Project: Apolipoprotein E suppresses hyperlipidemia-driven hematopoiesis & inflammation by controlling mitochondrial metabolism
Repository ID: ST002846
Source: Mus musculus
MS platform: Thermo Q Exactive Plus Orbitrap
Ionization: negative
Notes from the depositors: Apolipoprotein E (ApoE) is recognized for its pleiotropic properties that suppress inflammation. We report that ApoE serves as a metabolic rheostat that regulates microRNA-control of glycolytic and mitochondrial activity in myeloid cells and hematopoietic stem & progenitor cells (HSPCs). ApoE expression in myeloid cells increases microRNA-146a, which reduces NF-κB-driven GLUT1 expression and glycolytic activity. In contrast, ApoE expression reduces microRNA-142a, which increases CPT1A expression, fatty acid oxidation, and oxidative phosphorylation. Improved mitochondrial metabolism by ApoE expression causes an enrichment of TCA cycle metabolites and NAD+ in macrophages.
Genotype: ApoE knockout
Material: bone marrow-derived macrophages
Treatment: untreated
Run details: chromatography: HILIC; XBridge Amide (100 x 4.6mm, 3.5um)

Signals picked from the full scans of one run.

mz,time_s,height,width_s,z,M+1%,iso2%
248.902,167,5.0e4,7,-,-,-
226.995,169,1.1e6,12,1,10,-
259.036,169,6.8e5,8,1,11,-
239.067,169,1.6e5,7,-,-,-
462.964,169,8.2e4,10,-,-,-
341.180,169,4.9e4,9,-,-,-
351.222,171,8.4e5,8,1,19,17
368.977,171,8.2e5,10,-,-,-
473.283,171,7.4e5,10,1,32,7
270.135,171,6.2e5,12,1,14,-
314.125,171,3.6e5,18,-,-,-
465.305,171,3.3e5,8,1,39,-
321.211,171,3.0e5,8,-,-,-
421.227,171,1.5e5,8,-,-,-
105.989,171,1.5e5,12,-,-,-
637.310,171,1.4e5,12,1,36,-
335.227,171,1.3e5,10,-,-,-
98.952,171,8.7e4,8,-,-,-
119.031,171,7.7e4,43,-,-,-
318.981,171,7.7e4,7,-,-,-
119.032,171,7.4e4,15,-,-,-
160.935,171,5.4e4,10,-,-,-
349.242,171,4.3e4,7,-,-,-
337.206,172,7.5e5,10,1,15,-
323.190,172,6.7e5,10,1,17,-
395.248,172,6.0e5,8,1,23,-
243.124,172,4.4e5,10,1,14,-
291.091,172,2.5e5,12,-,-,-
362.970,172,1.5e5,10,-,-,-
148.953,172,1.2e5,10,-,-,-
334.028,172,9.5e4,12,-,-,-
365.201,172,9.0e4,8,-,-,-
299.109,172,6.2e4,10,-,-,-
98.922,172,3.7e4,7,-,-,-
312.973,174,1.0e6,10,-,-,-
330.034,174,7.7e5,12,1,9,66
309.175,174,6.7e5,13,1,16,-
268.983,174,6.5e5,10,-,-,-
381.232,174,5.1e5,8,1,22,-
367.217,174,4.6e5,12,-,-,-
149.010,174,3.3e5,15,-,-,-
439.274,174,2.8e5,10,1,31,-
425.259,174,2.5e5,12,-,-,-
155.144,174,2.2e5,13,-,-,-
671.270,174,1.9e5,10,1,41,41
363.125,174,1.7e5,8,-,-,-
347.152,174,9.9e4,7,-,-,-
429.160,174,9.6e4,7,-,-,-
61.020,174,6.0e4,8,-,-,-
867.525,176,1.0e6,10,1,48,-
865.510,176,9.2e5,10,1,58,-
250.145,176,6.9e5,10,1,14,-
869.540,176,5.4e5,10,1,57,-
91.022,176,3.8e5,15,-,-,-
799.015,176,3.2e5,8,-,-,-
197.808,176,2.4e5,8,-,-,-
155.866,176,2.3e5,10,-,-,-
483.300,176,1.2e5,10,-,-,-
77.260,176,9.7e4,7,-,-,-
287.143,176,7.8e4,7,-,-,-
197.049,176,7.2e4,50,-,-,-
678.301,176,7.1e4,7,-,-,-
187.098,176,4.8e4,10,-,-,-
225.062,177,1.1e6,12,-,-,-
841.511,177,9.2e5,8,1,53,-
315.075,177,8.5e5,13,1,13,-
256.119,177,7.5e5,15,1,16,-
166.041,177,6.3e5,12,-,-,-
843.525,177,6.2e5,10,1,51,-
819.523,177,6.1e5,10,1,52,-
353.201,177,3.4e5,10,-,-,-
821.538,177,3.2e5,10,1,53,-
153.869,177,3.1e5,10,-,-,-
817.508,177,2.9e5,10,-,-,-
249.150,177,2.8e5,10,-,-,-
426.969,177,2.7e5,10,-,-,-
387.098,177,2.3e5,12,1,31,-
411.243,177,2.2e5,10,-,-,-
224.028,177,2.1e5,12,-,-,-
465.290,177,1.7e5,13,-,-,-
225.025,177,1.7e5,12,-,-,-
134.889,177,1.5e5,12,-,-,-
299.081,177,1.1e5,10,-,-,-
469.285,177,9.9e4,8,-,-,-
218.986,177,9.2e4,7,-,-,-
349.206,177,8.6e4,10,-,-,-
227.006,177,8.1e4,8,-,-,-
60.020,177,7.7e4,18,-,-,-
462.068,179,9.3e5,7,1,21,-
132.900,179,9.0e5,15,-,-,-
653.304,179,6.0e5,8,1,34,-
397.227,179,3.0e5,10,-,-,-
795.524,179,3.0e5,8,1,52,-
373.097,179,2.6e5,10,-,-,-
307.159,179,2.4e5,10,-,-,-
237.117,179,2.4e5,10,-,-,-
195.811,179,2.1e5,8,-,-,-
251.133,179,2.0e5,12,-,-,-
365.165,179,2.0e5,15,-,-,-
596.336,179,1.8e5,8,-,-,-
467.306,179,1.7e5,8,-,-,-
329.191,179,1.7e5,12,-,-,-
455.269,179,1.5e5,8,-,-,-
447.064,179,1.5e5,15,-,-,-
138.890,179,1.5e5,13,-,-,-
323.260,179,1.4e5,7,-,-,-
240.015,179,1.4e5,7,-,-,-
409.147,179,1.4e5,10,-,-,-
793.508,179,1.3e5,7,-,-,-
628.328,179,1.1e5,7,-,-,-
261.978,179,1.1e5,13,-,-,-
387.112,179,1.1e5,7,-,-,-
215.039,179,9.9e4,10,-,-,-
527.326,179,9.1e4,7,-,-,-
226.061,179,8.9e4,10,-,-,-
235.974,179,8.5e4,55,-,-,-
315.128,179,8.3e4,15,-,-,-
353.050,179,7.7e4,10,-,-,-
227.059,179,7.3e4,12,-,-,-
340.108,179,6.8e4,8,-,-,-
368.220,179,6.8e4,8,-,-,-
219.176,181,1.1e6,10,1,14,-
194.906,181,7.7e5,8,-,-,-
242.176,181,6.7e5,8,-,-,-
640.403,181,5.5e5,7,-,-,-
264.161,181,2.8e5,8,-,-,-
349.170,181,2.5e5,10,-,-,-
547.262,181,2.5e5,8,-,-,-
403.192,181,2.0e5,12,-,-,-
293.143,181,1.9e5,8,-,-,-
236.953,181,1.9e5,12,-,-,-
275.036,181,1.8e5,12,-,-,-
198.861,181,1.8e5,13,-,-,-
196.864,181,1.8e5,12,-,-,-
441.253,181,1.7e5,7,-,-,-
456.973,181,1.5e5,7,-,-,-
398.105,181,1.5e5,7,-,-,-
379.147,181,1.4e5,7,-,-,-
245.103,181,1.3e5,8,-,-,-
323.169,181,1.1e5,7,-,-,-
371.105,181,1.1e5,5,-,-,-
399.313,181,1.0e5,18,-,-,-
226.018,181,1.0e5,8,-,-,-
162.843,181,8.9e4,13,-,-,-
208.935,182,9.1e5,8,-,-,-
212.979,182,7.5e5,12,-,-,-
230.997,182,6.0e5,10,-,-,-
233.155,182,5.9e5,8,-,-,-
214.072,182,5.3e5,8,-,-,-
223.101,182,4.1e5,10,-,-,-
325.312,182,3.8e5,10,1,31,-
210.932,182,3.0e5,8,-,-,-
404.151,182,2.4e5,13,-,-,-
165.020,182,2.3e5,10,-,-,-
374.141,182,2.1e5,10,-,-,-
335.154,182,2.0e5,10,-,-,-
396.349,182,1.8e5,10,-,-,-
361.134,182,1.3e5,7,-,-,-
205.160,182,1.2e5,13,-,-,-
348.025,182,1.2e5,12,-,-,-
321.175,182,9.2e4,13,-,-,-
195.906,182,9.0e4,7,-,-,-
236.971,182,8.3e4,53,-,-,-
381.195,182,7.4e4,12,-,-,-
209.086,184,1.1e6,10,-,-,-
188.987,184,9.9e5,10,-,-,-
221.155,184,7.1e5,8,1,15,-
279.128,184,5.7e5,10,-,-,-
341.161,184,5.6e5,13,1,18,-
252.074,184,5.6e5,8,-,-,-
390.240,184,4.6e5,10,1,22,-
437.291,184,4.6e5,8,-,-,-
405.208,184,4.3e5,8,-,-,-
229.054,184,3.9e5,10,-,-,-
242.034,184,3.7e5,13,-,-,-
297.207,184,3.4e5,16,-,-,-
437.241,184,3.4e5,10,-,-,-
416.023,184,3.3e5,30,-,-,-
393.278,184,3.1e5,7,-,-,-
235.171,184,3.1e5,12,-,-,-
361.188,184,2.9e5,8,-,-,-
262.036,184,2.9e5,7,-,-,-
321.138,184,2.7e5,8,-,-,-
371.067,184,2.3e5,7,-,-,-
311.187,184,2.3e5,15,-,-,-
417.252,184,2.3e5,10,-,-,-
367.359,184,2.2e5,12,-,-,-
359.166,184,2.2e5,7,-,-,-
463.308,184,2.2e5,10,-,-,-
248.166,184,2.1e5,8,-,-,-
169.834,184,2.0e5,15,-,-,-
167.837,184,2.0e5,15,-,-,-
341.234,184,1.5e5,12,-,-,-
344.014,184,1.5e5,8,-,-,-
309.154,184,1.3e5,8,-,-,-
462.295,184,1.3e5,7,-,-,-
385.297,184,1.3e5,8,-,-,-
357.265,184,1.2e5,8,-,-,-
273.098,184,1.2e5,12,-,-,-
346.011,184,1.1e5,7,-,-,-
